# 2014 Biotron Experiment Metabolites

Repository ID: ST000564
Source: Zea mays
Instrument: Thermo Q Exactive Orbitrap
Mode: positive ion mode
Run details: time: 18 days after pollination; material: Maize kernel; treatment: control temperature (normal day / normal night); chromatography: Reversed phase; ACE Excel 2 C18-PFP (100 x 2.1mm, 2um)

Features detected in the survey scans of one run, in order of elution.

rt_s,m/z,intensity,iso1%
1016,207.1244,9.5e4,-
1016,86.0971,8.2e4,-
1017,89.5071,2.9e5,-
1017,212.1186,2.3e5,17
1017,110.5222,4.1e5,-
1017,101.0604,1.4e5,-
1017,132.0354,8.2e4,-
1017,84.0581,4.5e5,-
1017,101.0979,1.4e5,-
1017,83.0451,1.1e5,-
1018,90.9773,8.5e5,-
1018,102.0667,3.1e5,-
1018,511.3423,2.3e5,36
1018,144.1134,1.6e5,-
1018,247.1666,6.3e5,-
1018,489.3606,3.3e5,-
1018,770.6085,9.7e4,-
1018,125.1077,9.0e4,-
1018,811.6029,1.3e5,-
1018,166.1089,1.1e5,-
1018,757.5571,9.7e4,-
1018,164.1183,9.1e4,-
1019,226.9515,2.2e5,-
1019,800.6185,1.5e5,-
1019,547.4134,9.1e4,41
1019,102.0684,2.5e5,-
1019,72.0816,1.9e5,-
1019,102.0344,5.3e5,-
1019,761.5875,2.2e5,-
1020,112.0183,3.0e5,-
1020,845.6561,2.1e5,-
1020,756.5542,1.8e5,-
1020,158.9641,1.3e5,-
1020,106.0461,6.0e5,-
1020,84.0581,4.7e5,-
1020,165.1138,4.4e5,11
1020,74.0972,2.5e5,-
1021,83.0809,3.0e5,-
1021,83.0773,1.1e5,-
1021,74.0609,1.2e6,-
1021,88.0763,1.0e6,-
1021,86.0607,7.7e5,-
1021,151.0981,7.5e5,-
1021,76.0401,6.9e5,-
1021,115.0870,6.1e5,-
1021,138.1028,5.9e5,5
1021,154.0976,3.9e5,-
1021,129.0662,3.6e5,-
1021,142.0976,3.2e5,-
1021,119.0819,3.1e5,-
1021,127.0869,2.1e5,-
1021,150.1027,1.9e5,-
1021,139.0980,1.8e5,-
1021,90.0556,1.8e5,-
1021,152.1184,1.3e5,-
1021,117.0663,1.3e6,-
1021,100.0399,1.2e6,-
1021,84.0451,5.4e5,-
1021,72.0453,4.9e5,-
1021,181.1085,2.3e5,-
1021,139.0741,2.1e5,-
1021,114.0791,1.5e5,-
1021,181.0848,1.1e5,-
1021,118.0503,9.5e4,-
1021,141.0792,9.3e4,-
1022,100.0637,6.1e5,-
1022,194.1163,2.8e5,-
1022,169.0845,2.1e5,-
1022,141.0660,2.0e5,-
1022,167.1052,1.5e5,-
1022,72.0690,1.1e5,-
1022,110.0718,4.7e5,-
1022,147.0667,1.4e5,-
1022,177.1134,1.2e5,-
1022,193.1042,2.7e5,-
1022,177.0771,1.8e5,-
1022,108.0387,1.4e5,-
1023,123.0557,1.2e6,6
1023,97.0529,4.1e5,8
1023,200.0931,3.8e5,-
1023,150.0902,2.6e5,-
1023,136.0743,1.4e5,-
1023,113.1029,1.2e5,-
1023,164.0821,9.7e4,-
1023,165.0898,9.3e5,7
1023,108.0565,7.5e5,-
1023,164.1058,2.6e5,-
1023,233.1271,1.9e5,-
1023,115.0758,1.1e5,-
1023,113.0405,8.1e4,-
1023,148.0871,9.0e5,-
1023,84.0451,5.7e5,7
1023,136.0509,5.4e5,-
1023,191.0927,4.8e5,-
1023,80.0503,3.1e5,-
1024,109.0640,6.8e5,3
1024,110.0718,4.6e5,-
1024,166.0850,3.0e5,-
1024,100.0530,1.4e5,-
1024,152.0778,1.1e5,-
